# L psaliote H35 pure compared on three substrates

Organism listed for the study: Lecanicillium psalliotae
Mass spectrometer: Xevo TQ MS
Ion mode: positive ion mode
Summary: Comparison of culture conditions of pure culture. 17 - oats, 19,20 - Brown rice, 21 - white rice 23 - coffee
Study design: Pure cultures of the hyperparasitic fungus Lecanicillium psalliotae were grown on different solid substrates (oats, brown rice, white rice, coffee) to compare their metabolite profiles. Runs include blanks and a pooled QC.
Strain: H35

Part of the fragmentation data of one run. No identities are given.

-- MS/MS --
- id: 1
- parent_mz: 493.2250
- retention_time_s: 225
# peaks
207.1389 = 4;
277.1094 = 4;
295.3575 = 4;
305.0594 = 5;
326.8235 = 3;
331.9267 = 3;
345.2927 = 3;
355.1629 = 4;
365.0642 = 3;
369.0187 = 3;
369.8498 = 3;
369.9392 = 4;
375.8832 = 3;
379.4123 = 3;
388.8295 = 3;
390.8862 = 8;
392.3380 = 3;
402.1353 = 3;
409.7456 = 3;
411.1682 = 6;
413.8932 = 6;
449.3422 = 3;
452.1781 = 12;
452.2108 = 3;
453.3245 = 3;
458.0971 = 3;
474.3151 = 5;
493.2227 = 100

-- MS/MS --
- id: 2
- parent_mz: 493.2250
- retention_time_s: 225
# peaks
178.9692 = 4;
201.8549 = 6;
261.9725 = 4;
325.9661 = 4;
346.8375 = 5;
349.1184 = 6;
351.8237 = 4;
354.9471 = 3;
356.1557 = 4;
361.8313 = 3;
363.0952 = 4;
371.9826 = 3;
376.8653 = 5;
388.0818 = 5;
388.9993 = 3;
393.0861 = 3;
396.9193 = 4;
411.1514 = 4;
411.1766 = 3;
411.2967 = 5;
414.8168 = 3;
429.9619 = 5;
434.8211 = 4;
453.1704 = 4;
455.2670 = 4;
457.0125 = 7;
488.2498 = 4;
493.2230 = 100

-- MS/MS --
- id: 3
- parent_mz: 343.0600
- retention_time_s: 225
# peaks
81.0730 = 5;
153.0521 = 5;
155.0603 = 6;
155.0693 = 15;
170.8704 = 6;
171.0239 = 14;
172.8634 = 12;
189.0310 = 10;
193.0773 = 20;
215.0465 = 6;
215.0578 = 7;
219.0124 = 4;
223.9694 = 5;
233.0609 = 10;
234.8537 = 7;
237.0692 = 100;
238.0722 = 26;
239.0742 = 7;
254.9052 = 4;
255.0811 = 39;
256.0805 = 9;
262.8573 = 5;
281.0955 = 20;
301.0767 = 21;
302.0713 = 7;
325.0742 = 9;
325.0865 = 23;
326.0675 = 9

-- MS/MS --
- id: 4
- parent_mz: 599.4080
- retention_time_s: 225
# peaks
98.1096 = 32;
109.0967 = 25;
133.0959 = 24;
133.1418 = 43;
155.0733 = 40;
250.1680 = 28;
351.8146 = 34;
351.8629 = 24;
352.0374 = 57;
371.9987 = 25;
399.3279 = 41;
400.4104 = 33;
415.2580 = 26;
434.2626 = 24;
443.0351 = 28;
445.0089 = 25;
447.6770 = 31;
453.5291 = 88;
460.1232 = 57;
469.8349 = 76;
482.8144 = 24;
493.5825 = 25;
497.0997 = 25;
517.0679 = 93;
545.5060 = 37;
558.3948 = 25;
571.3021 = 100;
592.8610 = 27

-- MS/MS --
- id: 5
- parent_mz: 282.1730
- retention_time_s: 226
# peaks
136.9365 = 41;
156.8714 = 43;
172.0290 = 30;
172.8606 = 35;
180.9871 = 54;
184.9094 = 37;
192.9161 = 52;
198.9325 = 24;
200.8571 = 50;
206.9387 = 53;
213.8879 = 26;
214.9229 = 24;
216.9490 = 28;
223.8748 = 100;
225.0625 = 55;
225.8655 = 47;
225.9354 = 27;
230.0474 = 30;
235.9656 = 29;
240.9236 = 38;
241.8841 = 45;
242.0145 = 38;
242.2458 = 66;
243.0503 = 28;
243.0816 = 89;
243.2522 = 42;
243.9263 = 30;
249.0753 = 43

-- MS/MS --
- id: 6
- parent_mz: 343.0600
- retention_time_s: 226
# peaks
155.0682 = 5;
168.0135 = 6;
170.8695 = 5;
171.0228 = 13;
172.8629 = 14;
189.0335 = 15;
193.0722 = 4;
193.0843 = 13;
211.0900 = 4;
215.0504 = 11;
217.8593 = 4;
233.0612 = 5;
237.0699 = 100;
237.1074 = 4;
238.0745 = 9;
239.0574 = 4;
250.9849 = 5;
252.9241 = 5;
253.1030 = 6;
255.0799 = 27;
256.0925 = 10;
281.0943 = 16;
282.0964 = 4;
299.1064 = 4;
301.0746 = 9;
302.1782 = 4;
325.0828 = 18;
326.1759 = 6

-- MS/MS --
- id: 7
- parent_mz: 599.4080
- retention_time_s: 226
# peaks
99.0458 = 47;
134.0877 = 37;
136.1195 = 28;
245.2217 = 27;
313.9406 = 52;
322.8875 = 21;
353.9261 = 40;
400.9426 = 54;
403.3650 = 31;
412.9742 = 33;
417.8910 = 61;
442.7646 = 30;
453.7620 = 31;
453.8510 = 23;
454.8640 = 36;
457.8391 = 22;
465.5212 = 46;
478.1161 = 82;
482.5509 = 100;
497.9525 = 30;
510.7526 = 42;
515.1964 = 48;
515.9567 = 41;
516.8303 = 39;
516.9644 = 24;
531.0974 = 34;
579.1522 = 42;
582.0197 = 33

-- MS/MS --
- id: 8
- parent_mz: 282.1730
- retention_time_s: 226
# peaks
73.9404 = 21;
136.9962 = 17;
141.0277 = 21;
157.8680 = 32;
162.9546 = 25;
174.9658 = 17;
175.0516 = 16;
179.1752 = 49;
183.9131 = 16;
184.9144 = 27;
188.9054 = 22;
193.9760 = 18;
202.9202 = 27;
213.8898 = 49;
214.9215 = 38;
217.9833 = 19;
222.9394 = 16;
222.9615 = 22;
223.8724 = 100;
225.0694 = 21;
225.8754 = 93;
241.8782 = 28;
241.8891 = 53;
242.2416 = 44;
243.0748 = 35;
243.2503 = 17;
244.0782 = 23;
266.9951 = 31

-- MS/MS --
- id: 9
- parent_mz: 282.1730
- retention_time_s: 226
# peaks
138.9781 = 15;
160.9574 = 16;
168.9127 = 15;
172.0060 = 23;
172.8692 = 16;
176.9568 = 22;
179.9206 = 34;
184.9085 = 50;
193.0500 = 82;
193.9174 = 20;
196.9605 = 15;
202.9743 = 15;
203.0393 = 29;
212.9260 = 44;
213.8853 = 73;
214.9205 = 35;
222.9652 = 14;
223.8729 = 73;
225.8701 = 22;
239.9731 = 31;
240.9224 = 28;
241.0813 = 15;
241.8796 = 53;
241.8954 = 21;
242.2438 = 41;
242.9305 = 48;
243.0784 = 100;
243.9364 = 17

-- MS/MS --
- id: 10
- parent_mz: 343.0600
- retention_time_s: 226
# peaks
155.0681 = 10;
171.0237 = 20;
172.8592 = 33;
174.8785 = 9;
182.0383 = 12;
189.0332 = 28;
193.2177 = 9;
211.0886 = 11;
215.0645 = 17;
223.8694 = 8;
233.0443 = 15;
237.0699 = 100;
238.0710 = 24;
241.8886 = 9;
255.0791 = 52;
256.0839 = 13;
258.8679 = 9;
259.0441 = 11;
262.8516 = 10;
263.0829 = 10;
281.0924 = 9;
286.8661 = 8;
297.1932 = 15;
301.0698 = 67;
302.0780 = 14;
305.1279 = 8;
325.0894 = 29;
326.0850 = 11

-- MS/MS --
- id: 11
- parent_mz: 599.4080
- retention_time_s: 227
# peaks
135.1199 = 50;
271.1466 = 41;
330.8880 = 43;
339.2976 = 27;
374.8169 = 24;
379.2733 = 24;
410.0409 = 31;
437.4048 = 30;
442.8996 = 100;
445.4302 = 24;
452.8520 = 40;
460.8935 = 41;
469.8831 = 26;
472.4636 = 28;
474.4313 = 26;
482.0021 = 34;
483.4706 = 28;
495.0837 = 32;
501.7744 = 56;
509.0717 = 32;
511.8546 = 58;
515.6849 = 51;
518.1625 = 37;
520.3922 = 41;
521.2125 = 27;
522.1416 = 44;
543.5558 = 47;
595.2477 = 32

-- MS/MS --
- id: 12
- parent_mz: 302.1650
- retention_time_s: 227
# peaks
95.0824 = 10;
137.9617 = 10;
171.8743 = 11;
172.8587 = 23;
173.8540 = 9;
182.8383 = 24;
203.1061 = 11;
205.9053 = 100;
208.9413 = 11;
209.8807 = 10;
211.9483 = 11;
214.9254 = 12;
216.9598 = 11;
217.8546 = 18;
218.9423 = 21;
219.9436 = 15;
222.8955 = 21;
223.8628 = 29;
228.9344 = 9;
230.0824 = 11;
241.9871 = 9;
254.9271 = 14;
256.1124 = 9;
259.0251 = 17;
259.0713 = 42;
265.0190 = 8;
284.2538 = 16;
285.1742 = 9

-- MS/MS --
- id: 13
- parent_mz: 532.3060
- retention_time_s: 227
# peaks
73.0274 = 100;
83.0028 = 16;
89.0604 = 93;
133.0837 = 67;
155.1560 = 26;
160.9790 = 20;
177.1120 = 23;
205.1054 = 52;
221.1313 = 20;
226.2257 = 18;
227.2566 = 23;
243.9271 = 16;
253.7693 = 35;
256.1006 = 20;
288.3509 = 30;
363.4442 = 25;
393.0851 = 33;
408.4030 = 24;
409.3433 = 24;
427.0505 = 20;
449.8216 = 18;
459.2810 = 54;
460.2690 = 30;
487.2794 = 35;
488.2716 = 20;
489.0556 = 27;
490.2311 = 36;
512.1136 = 27

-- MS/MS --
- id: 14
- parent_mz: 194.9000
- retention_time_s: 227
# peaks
72.9361 = 14;
78.9973 = 15;
81.0705 = 12;
83.9275 = 3;
106.9915 = 61;
107.0000 = 13;
107.9626 = 3;
111.9675 = 5;
111.9818 = 3;
112.0163 = 4;
113.9631 = 100;
114.9557 = 3;
115.9627 = 3;
116.9753 = 58;
129.9827 = 5;
131.9749 = 3;
138.9613 = 12;
154.0157 = 4;
154.9273 = 7;
155.0274 = 13;
155.9760 = 3;
156.9747 = 3;
158.0010 = 36;
158.0122 = 8;
158.0755 = 4;
176.9561 = 4;
179.9871 = 5;
179.9971 = 5

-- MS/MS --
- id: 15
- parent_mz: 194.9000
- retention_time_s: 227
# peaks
72.9388 = 29;
72.9856 = 10;
73.9392 = 3;
79.0778 = 6;
88.9785 = 5;
97.9667 = 6;
106.9913 = 55;
111.9728 = 9;
112.9646 = 6;
113.9640 = 100;
114.9629 = 7;
114.9950 = 4;
115.9628 = 5;
116.9755 = 93;
125.0180 = 3;
130.0086 = 3;
133.0041 = 3;
135.0416 = 17;
139.0358 = 3;
154.9339 = 6;
154.9663 = 3;
155.0227 = 16;
157.9662 = 3;
158.0022 = 65;
158.0242 = 4;
158.1356 = 4;
178.0057 = 4;
179.9913 = 16

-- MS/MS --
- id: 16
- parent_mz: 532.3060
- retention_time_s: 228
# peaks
73.0288 = 100;
87.0456 = 15;
89.0609 = 68;
133.0776 = 18;
133.0870 = 53;
177.1115 = 19;
193.0112 = 12;
205.1058 = 12;
206.1071 = 12;
259.0784 = 11;
265.1656 = 11;
352.4370 = 26;
365.9172 = 13;
378.2645 = 16;
397.2632 = 10;
398.3444 = 12;
402.8951 = 14;
406.3552 = 22;
413.0083 = 14;
424.8068 = 19;
433.3103 = 14;
436.7903 = 11;
448.9611 = 19;
459.2796 = 92;
487.0358 = 10;
487.2747 = 68;
491.0094 = 10;
514.9942 = 14

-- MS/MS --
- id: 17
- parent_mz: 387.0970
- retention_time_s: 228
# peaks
105.1132 = 2;
107.1447 = 3;
145.0400 = 2;
153.0501 = 2;
160.0934 = 2;
161.1314 = 2;
170.0331 = 3;
171.0586 = 4;
187.0521 = 3;
188.8629 = 2;
189.0341 = 2;
197.0386 = 7;
215.0512 = 6;
215.0852 = 16;
233.0982 = 3;
241.0618 = 3;
241.0753 = 3;
242.0655 = 3;
259.0746 = 100;
260.0801 = 14;
261.0774 = 4;
274.7537 = 2;
299.7874 = 2;
305.8915 = 2;
327.1993 = 3;
332.7018 = 3;
347.9991 = 2;
378.0830 = 2

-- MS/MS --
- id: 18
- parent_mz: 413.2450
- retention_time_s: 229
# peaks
160.9906 = 36;
269.1419 = 21;
269.9073 = 19;
271.0354 = 17;
271.2463 = 16;
277.9167 = 28;
284.0359 = 33;
284.9175 = 14;
288.0195 = 58;
288.0372 = 40;
289.0370 = 100;
289.0803 = 15;
289.9594 = 24;
292.9231 = 22;
323.2214 = 20;
324.8950 = 16;
334.8426 = 30;
338.9283 = 98;
338.9496 = 21;
349.2532 = 18;
353.2311 = 25;
353.4235 = 24;
355.2456 = 16;
359.8849 = 15;
359.9902 = 15;
367.8898 = 17;
376.1018 = 22;
395.0721 = 28

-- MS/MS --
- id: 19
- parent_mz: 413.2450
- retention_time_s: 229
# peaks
155.0699 = 19;
160.9852 = 23;
195.9788 = 13;
197.8297 = 19;
210.0091 = 13;
216.0128 = 26;
241.1279 = 12;
271.0334 = 13;
284.0187 = 13;
288.0288 = 100;
289.0303 = 51;
289.0435 = 16;
300.9500 = 12;
301.1506 = 11;
327.9118 = 12;
332.8460 = 20;
334.8424 = 23;
335.6964 = 14;
338.9268 = 68;
342.8773 = 19;
353.1310 = 12;
353.2175 = 25;
355.2463 = 39;
355.8507 = 19;
356.8034 = 15;
395.0629 = 37;
396.2872 = 13;
397.2535 = 17

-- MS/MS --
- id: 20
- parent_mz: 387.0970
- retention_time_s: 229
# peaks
145.0424 = 3;
163.0507 = 3;
171.0593 = 8;
197.0373 = 14;
215.0501 = 3;
215.0885 = 5;
241.0632 = 12;
255.0871 = 3;
259.0761 = 100;
260.0789 = 7;
260.7917 = 3;
271.8535 = 8;
277.9767 = 4;
282.9309 = 3;
288.8273 = 4;
294.9169 = 4;
302.8055 = 3;
302.9321 = 4;
306.3679 = 3;
306.8310 = 3;
308.8275 = 4;
321.0078 = 4;
326.9048 = 3;
348.1925 = 11;
349.1611 = 5;
368.2305 = 7;
368.2696 = 3;
369.0644 = 4

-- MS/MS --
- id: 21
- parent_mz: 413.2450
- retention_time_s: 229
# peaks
160.9867 = 20;
219.0754 = 56;
246.9825 = 30;
253.8784 = 23;
260.8349 = 20;
262.9047 = 76;
269.9425 = 27;
271.0239 = 37;
288.0217 = 55;
289.0315 = 40;
292.9223 = 37;
305.0799 = 20;
308.0184 = 21;
317.1635 = 25;
323.3671 = 40;
324.8976 = 37;
330.8220 = 21;
334.8372 = 100;
335.1829 = 25;
338.9277 = 49;
341.9272 = 27;
353.2244 = 61;
354.2287 = 34;
355.2372 = 91;
356.2471 = 32;
361.0477 = 26;
371.1573 = 21;
395.0601 = 25

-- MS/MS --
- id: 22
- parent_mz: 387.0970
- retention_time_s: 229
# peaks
171.0583 = 9;
197.0405 = 7;
203.0393 = 5;
204.8958 = 5;
213.0669 = 7;
215.0834 = 13;
219.0856 = 9;
219.1641 = 5;
231.0731 = 7;
232.7641 = 13;
241.0625 = 9;
244.9561 = 7;
255.0309 = 8;
259.0767 = 100;
260.0788 = 26;
260.8384 = 6;
261.0352 = 12;
271.8877 = 9;
272.9108 = 7;
296.8793 = 5;
300.8927 = 5;
309.8515 = 5;
327.0470 = 10;
327.2061 = 7;
328.9057 = 8;
331.1064 = 9;
350.9086 = 5;
368.2300 = 13

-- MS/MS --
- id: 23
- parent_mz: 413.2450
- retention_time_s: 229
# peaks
219.0706 = 48;
220.0795 = 58;
235.9325 = 47;
263.0546 = 28;
289.0279 = 35;
289.0488 = 30;
297.1995 = 38;
299.9669 = 36;
306.3800 = 76;
310.9555 = 41;
314.1367 = 100;
318.9685 = 39;
329.0789 = 95;
331.8965 = 37;
332.8347 = 34;
334.8279 = 27;
334.9521 = 46;
336.8512 = 31;
338.9250 = 75;
355.0023 = 27;
355.2462 = 76;
356.0335 = 42;
373.0847 = 77;
385.2653 = 55;
394.2448 = 27;
395.0551 = 41;
395.0711 = 48;
396.0680 = 36

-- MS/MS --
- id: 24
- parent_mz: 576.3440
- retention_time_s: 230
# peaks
73.0301 = 100;
79.0608 = 35;
87.0424 = 66;
89.0595 = 49;
113.9893 = 25;
114.8454 = 32;
133.0784 = 26;
133.0858 = 61;
150.8464 = 28;
177.1077 = 41;
202.8298 = 34;
237.0302 = 24;
248.2750 = 42;
309.1808 = 36;
329.7278 = 61;
348.9689 = 28;
366.9595 = 27;
370.4460 = 26;
376.1264 = 62;
386.6885 = 24;
399.0267 = 28;
399.9293 = 28;
424.5042 = 35;
443.5040 = 26;
443.8366 = 46;
486.6550 = 43;
507.8393 = 33;
510.9367 = 46

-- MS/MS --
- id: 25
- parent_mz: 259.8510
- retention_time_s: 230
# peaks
111.0802 = 5;
116.9725 = 11;
133.0020 = 55;
133.1425 = 7;
134.9961 = 16;
137.9647 = 9;
140.0040 = 8;
147.1173 = 7;
153.0491 = 13;
159.0245 = 9;
160.8992 = 5;
160.9608 = 15;
176.9343 = 17;
178.9155 = 7;
178.9274 = 9;
178.9742 = 8;
189.0783 = 5;
190.0731 = 8;
202.9147 = 7;
204.9511 = 100;
215.0528 = 5;
215.0842 = 4;
217.9559 = 5;
219.0538 = 9;
221.0354 = 11;
222.9611 = 49;
226.1055 = 6;
249.8876 = 5

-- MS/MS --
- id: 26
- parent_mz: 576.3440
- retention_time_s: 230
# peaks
73.0283 = 100;
89.0561 = 54;
97.0630 = 18;
117.0489 = 15;
133.0823 = 25;
177.1086 = 11;
214.8214 = 19;
221.1386 = 13;
313.1714 = 16;
350.9532 = 14;
371.2249 = 20;
403.7703 = 11;
404.1952 = 12;
404.2738 = 14;
404.3094 = 13;
405.3891 = 15;
407.4483 = 16;
407.8402 = 13;
428.1816 = 13;
444.8817 = 12;
449.0472 = 14;
459.2661 = 25;
472.0854 = 13;
485.0515 = 17;
503.3029 = 18;
516.2004 = 11;
531.2833 = 35;
532.3055 = 18

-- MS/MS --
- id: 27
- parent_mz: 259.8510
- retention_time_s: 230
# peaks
113.9678 = 5;
116.9240 = 6;
129.9939 = 8;
133.0008 = 71;
134.9755 = 6;
138.9621 = 7;
153.0509 = 5;
160.9153 = 23;
160.9610 = 25;
175.0554 = 4;
176.9568 = 8;
178.9179 = 5;
178.9323 = 8;
179.8006 = 6;
197.0308 = 6;
199.9739 = 4;
204.9493 = 100;
215.0868 = 5;
217.9590 = 4;
219.0467 = 4;
219.9436 = 4;
220.1080 = 4;
222.9592 = 33;
231.1729 = 4;
234.1497 = 5;
238.9962 = 5;
241.0528 = 7;
241.0691 = 5

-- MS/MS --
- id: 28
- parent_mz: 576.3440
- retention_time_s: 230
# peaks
73.0298 = 99;
89.0574 = 27;
95.0854 = 11;
97.0659 = 23;
123.1239 = 18;
133.0880 = 55;
221.9584 = 19;
280.8933 = 22;
322.9272 = 23;
357.7687 = 12;
364.9799 = 16;
372.4174 = 12;
390.1939 = 13;
403.8123 = 12;
412.7744 = 16;
414.8744 = 12;
415.2507 = 13;
418.8643 = 14;
430.3665 = 11;
451.4334 = 19;
487.1201 = 41;
503.3107 = 100;
531.3029 = 20;
531.3381 = 11;
532.2979 = 28;
536.1458 = 16;
558.3103 = 21;
564.1732 = 22

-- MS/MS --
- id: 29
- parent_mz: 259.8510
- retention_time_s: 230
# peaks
116.9660 = 10;
125.0107 = 12;
133.0016 = 75;
134.9948 = 8;
158.9168 = 6;
160.9126 = 13;
160.9559 = 7;
161.0355 = 7;
161.1211 = 10;
162.9139 = 6;
168.0243 = 18;
172.0634 = 15;
175.0155 = 7;
178.9215 = 35;
178.9726 = 12;
186.0426 = 16;
194.9613 = 5;
195.1680 = 13;
197.0340 = 7;
201.9348 = 7;
203.9095 = 7;
204.9492 = 100;
219.0593 = 5;
219.9383 = 7;
219.9864 = 7;
220.1104 = 9;
221.9250 = 5;
222.9600 = 28

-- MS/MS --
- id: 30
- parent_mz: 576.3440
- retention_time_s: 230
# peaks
73.0297 = 100;
74.0284 = 16;
117.0921 = 18;
133.0890 = 44;
161.0841 = 17;
205.1125 = 32;
277.9749 = 23;
318.0955 = 23;
335.0319 = 18;
392.8633 = 27;
426.9961 = 25;
428.7949 = 40;
433.9562 = 17;
435.8452 = 20;
440.7527 = 34;
441.3623 = 19;
445.7916 = 17;
448.2947 = 18;
481.7990 = 26;
487.4549 = 24;
494.1251 = 18;
503.2934 = 26;
503.3136 = 24;
505.3103 = 21;
518.7447 = 29;
531.3101 = 29;
533.3177 = 20;
559.2360 = 17

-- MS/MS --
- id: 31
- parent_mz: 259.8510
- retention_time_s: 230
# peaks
132.9097 = 10;
133.0016 = 99;
134.9970 = 15;
135.0082 = 27;
160.9108 = 13;
160.9583 = 18;
171.0634 = 13;
178.9210 = 10;
178.9679 = 17;
193.0573 = 7;
197.0344 = 9;
197.8711 = 9;
201.9301 = 8;
201.9430 = 13;
203.9104 = 7;
204.9385 = 40;
204.9512 = 100;
217.9512 = 6;
217.9888 = 6;
219.0573 = 20;
220.0625 = 8;
220.9875 = 6;
221.9632 = 8;
222.0576 = 9;
222.9411 = 8;
222.9598 = 20;
243.1978 = 6;
244.1747 = 7

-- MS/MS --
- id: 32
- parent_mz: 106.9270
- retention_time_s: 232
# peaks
66.9368 = 94;
77.0941 = 88;
80.0761 = 90;
89.0035 = 98;
89.9036 = 100

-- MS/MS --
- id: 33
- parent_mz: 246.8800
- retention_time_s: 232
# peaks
93.9164 = 7;
132.9165 = 6;
133.9180 = 6;
142.9209 = 7;
144.9171 = 14;
160.9095 = 14;
164.9197 = 5;
166.0093 = 6;
166.9605 = 7;
167.0109 = 11;
167.9528 = 5;
179.0169 = 5;
186.9147 = 12;
187.9093 = 7;
188.9042 = 100;
189.9010 = 24;
191.0162 = 6;
191.0650 = 7;
192.9855 = 14;
193.0676 = 9;
196.0277 = 17;
205.9144 = 14;
206.0097 = 6;
206.9170 = 67;
207.0060 = 7;
207.0294 = 5;
211.0910 = 7;
215.1594 = 7

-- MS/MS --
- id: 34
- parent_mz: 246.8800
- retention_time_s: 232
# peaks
101.0195 = 7;
120.9087 = 6;
121.0264 = 8;
133.9184 = 30;
144.9178 = 21;
161.0134 = 6;
165.9434 = 6;
166.0011 = 5;
167.9300 = 7;
184.0018 = 8;
186.9136 = 6;
188.0460 = 13;
188.9054 = 96;
191.0149 = 7;
201.0389 = 8;
202.0538 = 7;
205.9186 = 17;
206.0022 = 16;
206.0133 = 22;
206.9166 = 100;
207.0304 = 15;
207.9223 = 6;
209.9789 = 6;
220.0746 = 7;
224.9211 = 22;
224.9690 = 20;
229.0623 = 8;
232.0959 = 10

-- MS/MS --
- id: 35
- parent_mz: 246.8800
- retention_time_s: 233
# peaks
121.0986 = 10;
138.9326 = 8;
144.0267 = 10;
144.9142 = 30;
149.1317 = 8;
174.0034 = 9;
181.9788 = 10;
184.9685 = 14;
186.9106 = 25;
187.1909 = 26;
187.9974 = 10;
188.9050 = 100;
189.9062 = 12;
191.0566 = 10;
191.1125 = 8;
201.0514 = 11;
205.0154 = 8;
205.9196 = 13;
206.0036 = 53;
206.9175 = 88;
207.0219 = 14;
208.0065 = 15;
209.0191 = 18;
209.0712 = 29;
221.0959 = 9;
224.9323 = 14;
225.1410 = 10;
229.9305 = 22

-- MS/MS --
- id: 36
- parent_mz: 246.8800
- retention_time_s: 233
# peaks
100.9275 = 6;
138.9635 = 6;
144.9176 = 24;
147.9055 = 6;
159.0873 = 7;
160.9165 = 6;
160.9900 = 10;
161.0587 = 28;
163.9126 = 10;
165.0110 = 9;
166.9219 = 12;
166.9603 = 8;
166.9794 = 7;
173.8671 = 7;
176.0038 = 7;
178.9222 = 8;
188.9039 = 100;
189.9071 = 7;
191.0141 = 13;
198.9279 = 5;
206.0024 = 9;
206.0149 = 10;
206.1566 = 9;
206.9159 = 68;
207.0161 = 6;
210.9895 = 7;
210.9983 = 5;
227.0867 = 6

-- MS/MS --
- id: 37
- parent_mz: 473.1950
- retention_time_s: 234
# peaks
97.9964 = 3;
112.0387 = 3;
135.0364 = 2;
163.0596 = 4;
211.9576 = 2;
215.0865 = 3;
218.8533 = 3;
259.0748 = 12;
260.0731 = 3;
261.1324 = 3;
266.9366 = 2;
317.0139 = 2;
322.9380 = 3;
342.0111 = 8;
343.8570 = 2;
343.9250 = 3;
347.1294 = 2;
356.3165 = 5;
367.8401 = 2;
372.8579 = 2;
389.3625 = 2;
391.2383 = 3;
409.0875 = 2;
415.1898 = 2;
433.1862 = 3;
434.1768 = 2;
448.9054 = 4;
473.2000 = 100

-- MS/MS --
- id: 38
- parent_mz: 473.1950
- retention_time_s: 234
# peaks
140.1027 = 2;
163.0132 = 1;
171.0277 = 1;
241.0628 = 1;
258.1107 = 2;
259.0768 = 11;
260.0699 = 1;
284.9224 = 1;
308.3389 = 1;
322.9771 = 1;
326.8157 = 2;
332.3133 = 5;
338.3641 = 2;
341.9141 = 1;
347.1270 = 10;
349.8733 = 1;
376.3824 = 2;
379.1915 = 1;
390.8562 = 1;
395.9323 = 2;
398.9222 = 1;
415.1034 = 3;
415.1808 = 2;
415.2060 = 2;
432.2208 = 2;
433.2017 = 5;
457.2224 = 2;
473.2000 = 100

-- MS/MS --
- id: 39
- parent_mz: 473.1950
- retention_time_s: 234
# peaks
133.0904 = 2;
215.0838 = 3;
237.0883 = 1;
241.0607 = 2;
259.0645 = 3;
259.0785 = 15;
276.9835 = 1;
301.9285 = 1;
303.1140 = 2;
308.9926 = 1;
313.8008 = 2;
324.3258 = 2;
335.2378 = 1;
344.3997 = 1;
344.8796 = 1;
346.0855 = 1;
347.1187 = 1;
349.8264 = 2;
353.9726 = 1;
358.2467 = 1;
361.3543 = 1;
394.9175 = 1;
415.1942 = 4;
433.1914 = 4;
436.1866 = 2;
437.8793 = 1;
445.3811 = 1;
473.1988 = 100

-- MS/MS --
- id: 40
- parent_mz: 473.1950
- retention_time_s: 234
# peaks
186.9114 = 2;
215.0436 = 3;
218.9824 = 4;
241.0670 = 2;
242.0698 = 2;
258.8593 = 2;
259.0749 = 15;
260.0759 = 4;
260.0902 = 2;
283.1286 = 2;
294.8742 = 2;
307.2008 = 2;
337.8239 = 3;
347.1228 = 3;
353.8644 = 2;
358.8424 = 2;
388.9574 = 4;
397.4600 = 2;
402.1703 = 3;
415.1671 = 5;
415.1858 = 5;
416.1784 = 2;
433.1892 = 4;
433.2106 = 3;
434.1947 = 2;
451.2422 = 2;
457.2022 = 2;
473.1970 = 100

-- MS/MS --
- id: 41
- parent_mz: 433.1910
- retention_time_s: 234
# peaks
155.0697 = 65;
173.0786 = 9;
223.1367 = 12;
229.0255 = 14;
262.8358 = 22;
269.1209 = 22;
271.1382 = 9;
283.1121 = 10;
303.9363 = 14;
323.2376 = 15;
324.8895 = 19;
325.1954 = 12;
349.0516 = 9;
349.1980 = 10;
350.0483 = 9;
350.1076 = 26;
351.2060 = 100;
353.2072 = 15;
353.2243 = 67;
354.2276 = 19;
355.2413 = 10;
380.8701 = 9;
389.1778 = 17;
393.2975 = 64;
394.2968 = 29;
395.0786 = 11;
396.2563 = 12;
396.2700 = 39

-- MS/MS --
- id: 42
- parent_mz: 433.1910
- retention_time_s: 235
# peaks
98.9831 = 8;
155.0689 = 28;
210.2685 = 8;
276.8805 = 9;
303.1910 = 9;
305.2043 = 13;
307.2216 = 8;
311.1639 = 12;
313.3329 = 8;
321.1673 = 14;
322.8880 = 9;
325.1895 = 16;
332.4036 = 9;
345.9075 = 11;
349.0568 = 11;
350.1883 = 8;
350.8779 = 30;
350.9026 = 14;
351.2131 = 100;
353.2257 = 88;
354.2229 = 8;
355.2430 = 20;
371.2398 = 8;
373.2654 = 15;
393.2973 = 62;
394.2926 = 28;
396.2640 = 15;
401.1889 = 8

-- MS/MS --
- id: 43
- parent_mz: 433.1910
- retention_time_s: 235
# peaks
84.0509 = 9;
202.2052 = 8;
217.1090 = 21;
247.8478 = 26;
297.1522 = 8;
303.1847 = 9;
305.2007 = 34;
319.9419 = 10;
321.0074 = 8;
325.1907 = 8;
333.1887 = 9;
333.3167 = 11;
349.1990 = 10;
349.9693 = 10;
350.1899 = 13;
351.2086 = 83;
352.2093 = 19;
353.2289 = 76;
354.2322 = 13;
355.2409 = 24;
371.2292 = 16;
374.1290 = 13;
375.0193 = 13;
393.2995 = 100;
394.1177 = 11;
394.2963 = 32;
395.0655 = 16;
396.2711 = 9

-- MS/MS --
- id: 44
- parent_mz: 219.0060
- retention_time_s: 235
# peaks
94.9651 = 10;
95.9712 = 33;
96.9613 = 100;
120.9914 = 12;
135.0513 = 7;
135.9250 = 15;
136.9305 = 10;
136.9834 = 27;
137.9888 = 57;
138.0517 = 8;
138.9660 = 31;
138.9904 = 12;
139.9244 = 19;
139.9637 = 13;
141.0100 = 17;
149.0065 = 9;
149.0258 = 7;
154.9968 = 7;
159.9978 = 24;
174.0542 = 7;
178.0091 = 52;
178.0663 = 17;
178.9555 = 8;
180.9851 = 7;
184.9960 = 8;
196.0244 = 17;
201.0422 = 10;
206.8146 = 14

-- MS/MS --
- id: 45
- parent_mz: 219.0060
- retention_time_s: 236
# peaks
88.9674 = 14;
95.9708 = 24;
96.9588 = 94;
116.9682 = 7;
120.9518 = 8;
128.9540 = 9;
135.9281 = 12;
136.9185 = 8;
137.9870 = 100;
138.9657 = 40;
139.9235 = 20;
140.9599 = 15;
141.0106 = 21;
159.9202 = 12;
160.0025 = 20;
160.9668 = 11;
163.0382 = 8;
163.1285 = 10;
169.9878 = 10;
177.0554 = 25;
178.0071 = 37;
178.1095 = 9;
178.9186 = 8;
178.9569 = 18;
179.9904 = 9;
180.0178 = 9;
201.0300 = 8;
201.0513 = 7

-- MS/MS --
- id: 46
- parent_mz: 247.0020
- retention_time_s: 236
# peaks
118.0315 = 7;
132.9507 = 9;
133.0989 = 12;
144.9145 = 32;
149.0203 = 11;
162.0159 = 8;
164.9077 = 9;
168.9476 = 9;
173.9630 = 10;
186.9109 = 11;
187.9068 = 8;
188.9056 = 100;
189.0485 = 12;
191.0139 = 9;
191.0648 = 13;
192.9835 = 6;
204.0054 = 10;
204.9353 = 10;
206.0076 = 40;
206.9160 = 75;
206.9627 = 8;
207.0288 = 6;
207.0546 = 9;
210.0060 = 32;
210.9887 = 7;
214.0681 = 7;
224.9269 = 8;
231.0059 = 7

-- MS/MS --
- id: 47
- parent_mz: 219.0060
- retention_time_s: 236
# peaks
57.0716 = 7;
94.9620 = 9;
95.9738 = 25;
96.9620 = 100;
115.0546 = 10;
125.9642 = 7;
128.0730 = 7;
128.9484 = 6;
128.9597 = 6;
135.9331 = 13;
137.9907 = 55;
138.9895 = 6;
139.9142 = 6;
139.9638 = 16;
141.0053 = 15;
141.9992 = 5;
160.0005 = 18;
160.9636 = 12;
163.9981 = 15;
176.9726 = 7;
176.9978 = 7;
178.0127 = 30;
178.0628 = 6;
179.0385 = 6;
179.9846 = 6;
196.0246 = 6;
201.0455 = 7;
203.1438 = 9

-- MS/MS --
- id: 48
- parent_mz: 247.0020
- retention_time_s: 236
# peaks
142.9237 = 8;
144.9178 = 33;
145.1019 = 7;
149.9126 = 6;
160.9585 = 9;
166.9548 = 16;
167.8602 = 8;
170.9181 = 11;
171.0133 = 21;
186.9137 = 8;
188.9051 = 94;
188.9460 = 10;
191.0101 = 7;
192.9947 = 10;
194.9374 = 8;
198.0242 = 26;
205.0139 = 8;
206.0022 = 13;
206.0144 = 6;
206.9160 = 100;
207.0126 = 8;
207.0356 = 7;
207.9841 = 7;
208.0388 = 10;
208.9475 = 7;
209.0159 = 8;
209.0407 = 9;
209.9137 = 6

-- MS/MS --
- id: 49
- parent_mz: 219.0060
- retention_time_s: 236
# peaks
95.9723 = 10;
96.9619 = 100;
96.9964 = 5;
97.9673 = 6;
128.9562 = 5;
135.9242 = 9;
136.9791 = 4;
137.9157 = 5;
137.9823 = 9;
137.9920 = 10;
138.9664 = 12;
139.9240 = 5;
139.9638 = 17;
156.9732 = 9;
160.0014 = 10;
162.9997 = 6;
172.9898 = 4;
176.9849 = 4;
178.0103 = 34;
178.9669 = 4;
179.9910 = 8;
180.0064 = 4;
181.0046 = 5;
184.0242 = 5;
201.0507 = 8;
203.1179 = 12;
211.1482 = 7;
213.1916 = 9

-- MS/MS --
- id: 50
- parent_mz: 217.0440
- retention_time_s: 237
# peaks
70.9568 = 9;
85.9475 = 5;
92.9000 = 15;
94.9643 = 4;
96.9591 = 100;
96.9653 = 34;
101.0134 = 6;
128.9524 = 6;
133.9270 = 88;
134.9263 = 8;
135.1304 = 5;
135.9297 = 5;
137.9872 = 48;
138.9642 = 8;
138.9891 = 12;
141.0162 = 10;
159.0191 = 7;
159.9989 = 30;
163.0674 = 5;
175.0376 = 6;
175.0641 = 5;
178.0113 = 34;
178.0857 = 11;
179.9796 = 6;
183.9336 = 8;
201.0453 = 19

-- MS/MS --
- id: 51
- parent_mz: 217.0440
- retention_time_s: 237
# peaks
92.9028 = 15;
92.9790 = 10;
96.9612 = 100;
97.0864 = 10;
114.9690 = 6;
120.9495 = 9;
120.9646 = 7;
128.9491 = 26;
133.0401 = 8;
133.9255 = 93;
135.1146 = 6;
135.9230 = 53;
137.9889 = 45;
141.0061 = 14;
141.0181 = 6;
143.0901 = 16;
158.0396 = 16;
161.0036 = 9;
162.0265 = 6;
175.0100 = 8;
177.9903 = 10;
178.0113 = 18;
178.9702 = 8;
179.9966 = 13;
193.1058 = 21;
201.0403 = 7;
203.9662 = 7;
205.0861 = 7
